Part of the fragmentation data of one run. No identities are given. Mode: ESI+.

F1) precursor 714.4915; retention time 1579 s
129.9877  1, 226.9531  1, 265.9641  3, 304.9738  1, 309.2796  4, 310.2834  1,
714.4911  100

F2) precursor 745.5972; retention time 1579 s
195.0040  1, 714.4911  12, 714.9923  8, 715.4937  3, 745.5966  100

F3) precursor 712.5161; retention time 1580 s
90.9765  8, 129.9875  19, 226.9531  10, 265.9630  36, 304.9745  16, 309.2799  100,
310.2837  24, 712.5166  7

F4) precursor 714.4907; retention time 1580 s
90.9773  1, 129.9880  1, 226.9527  1, 265.9636  2, 304.9742  1, 309.2800  4,
310.2841  1, 714.4911  100

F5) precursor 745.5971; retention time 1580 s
195.0043  1, 714.4915  12, 714.9927  9, 715.4933  2, 745.5967  100

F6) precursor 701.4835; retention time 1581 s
90.9770  10, 226.9527  14, 362.9266  8, 430.9167  3, 701.4828  100

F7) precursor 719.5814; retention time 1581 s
719.5812  100

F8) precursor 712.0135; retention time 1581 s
129.9876  11, 226.9528  9, 265.9627  26, 271.1533  7, 304.9748  12, 309.2804  100,
310.2831  21, 712.0121  10

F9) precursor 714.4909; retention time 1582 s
129.9879  1, 226.9529  1, 265.9635  1, 304.9749  1, 309.2804  5, 310.2847  1,
714.4906  100

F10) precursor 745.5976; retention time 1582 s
195.0040  1, 714.4909  17, 714.9904  10, 715.4949  4, 745.5968  100

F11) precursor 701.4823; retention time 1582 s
90.9768  5, 226.9526  10, 309.2802  2, 362.9280  6, 430.9146  2, 701.4828  100

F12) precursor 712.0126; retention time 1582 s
69.0698  7, 129.9879  11, 226.9520  7, 265.9633  24, 304.9732  17, 309.2799  100,
310.2835  17, 440.9485  5, 712.0144  6

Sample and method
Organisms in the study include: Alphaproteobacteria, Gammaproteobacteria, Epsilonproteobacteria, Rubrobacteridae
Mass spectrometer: maXis
Run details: material: bacterial cells; method: C18 reversed phase, positive ESI, maXis QToF; extract: acetone extract of biomass
Project: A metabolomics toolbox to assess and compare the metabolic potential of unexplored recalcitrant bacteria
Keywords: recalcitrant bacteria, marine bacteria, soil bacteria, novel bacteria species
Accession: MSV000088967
